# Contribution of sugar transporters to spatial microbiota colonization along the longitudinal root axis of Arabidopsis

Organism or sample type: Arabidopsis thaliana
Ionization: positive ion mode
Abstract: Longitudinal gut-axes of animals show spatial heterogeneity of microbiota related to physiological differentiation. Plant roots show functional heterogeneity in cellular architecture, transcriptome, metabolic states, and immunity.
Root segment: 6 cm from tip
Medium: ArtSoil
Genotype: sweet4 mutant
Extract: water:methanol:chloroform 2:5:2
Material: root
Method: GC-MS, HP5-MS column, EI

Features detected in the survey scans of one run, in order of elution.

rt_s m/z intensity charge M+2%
1137 243.1 4.9e3 - -
1137 231.1 4.7e3 - -
1137 158.1 3.7e3 - -
1137 245.1 2.9e3 - -
1137 331.1 2.9e3 - -
1137 233.0 1.8e3 - -
1138 203.1 2.0e3 - -
1138 229.0 1.9e3 - -
1138 166.0 4.4e3 - -
1140 143.0 5.6e3 - -
1140 115.0 5.5e3 - -
1140 101.0 2.7e3 - -
1140 145.0 2.5e3 - -
1140 244.1 2.3e3 - -
1141 129.0 1.2e4 - -
1141 130.1 1.0e4 - -
1141 103.0 9.3e3 1 -
1141 289.1 7.9e3 1 26
1141 243.1 5.5e3 - -
1141 199.0 2.3e3 - -
1141 116.1 2.2e3 - -
1141 175.0 2.2e3 - -
1141 407.2 7.4e3 1 16
1141 259.1 5.9e3 1 15
1141 215.0 5.5e3 1 -
1141 169.0 3.9e3 - -
1141 305.1 3.1e3 - -
1141 85.0 2.8e3 - -
1141 171.0 2.7e3 - -
1141 97.0 2.2e3 - -
1141 81.0 1.9e3 - -
1142 156.0 2.2e3 - -
1142 183.1 5.0e3 - -
1142 233.0 2.1e3 - -
1142 191.1 1.5e4 1 -
1142 319.1 1.0e4 1 18
1142 231.1 8.7e3 - -
1142 245.1 6.9e3 1 -
1142 157.0 6.8e3 - -
1142 189.0 6.2e3 - -
1142 257.1 5.6e3 1 -
1142 229.1 5.2e3 - -
1142 155.0 4.7e3 - -
1142 232.1 3.9e3 - -
1142 230.0 2.0e3 - -
1142 450.2 2.0e3 - -
1143 383.4 8.9e3 1 11
1143 159.0 2.8e3 - -
1143 247.1 2.6e3 - -
1143 83.0 2.5e3 - -
1143 141.0 2.0e3 - -
1144 116.0 3.2e3 - -
1144 161.0 2.0e3 - -
1146 84.0 2.2e3 - -
1146 331.1 1.9e3 - -
1146 172.1 6.2e3 - -
1146 289.1 2.1e3 - -
1146 100.0 2.1e3 - -
1146 361.2 1.2e4 1 -
1146 200.1 2.4e3 - -
1147 271.1 3.7e3 - -
1148 341.0 1.6e4 1 26
1148 267.0 9.0e3 - -
1148 325.0 4.8e3 1 -
1148 279.0 3.5e3 - -
1148 145.0 3.2e3 - -
1148 577.2 2.1e3 - -
1148 415.1 8.4e3 1 -
1148 208.0 7.3e3 - -
1148 369.1 7.1e3 - -
1148 401.0 6.7e3 1 29
1148 505.2 6.4e3 1 22
1148 327.0 5.6e3 - -
1148 209.0 5.3e3 1 -
1148 265.0 4.9e3 - -
1148 370.1 3.6e3 - -
1148 339.0 3.3e3 1 -
1148 399.0 3.1e3 - -
1148 267.9 3.0e3 - -
1148 417.0 3.0e3 1 13
1148 475.0 2.3e3 1 -
1148 327.9 2.2e3 - -
1148 269.0 1.8e3 - -
1148 503.1 1.7e4 1 -
1148 461.0 2.3e3 1 -
1148 371.1 1.9e3 - -
1148 489.1 1.9e3 - -
1155 319.1 2.1e3 1 27
1155 129.0 5.5e3 - -
1155 205.0 4.1e3 - -
1155 175.1 3.3e3 1 -
1156 204.1 1.5e4 - -
1156 305.1 2.9e3 - -
1156 232.0 2.4e3 - -
1156 273.0 2.0e3 - -
1156 243.0 1.9e3 - -
1156 361.2 4.3e3 - -
1157 331.1 2.8e3 - -
1157 271.0 2.1e3 - -
1157 183.0 2.9e3 - -
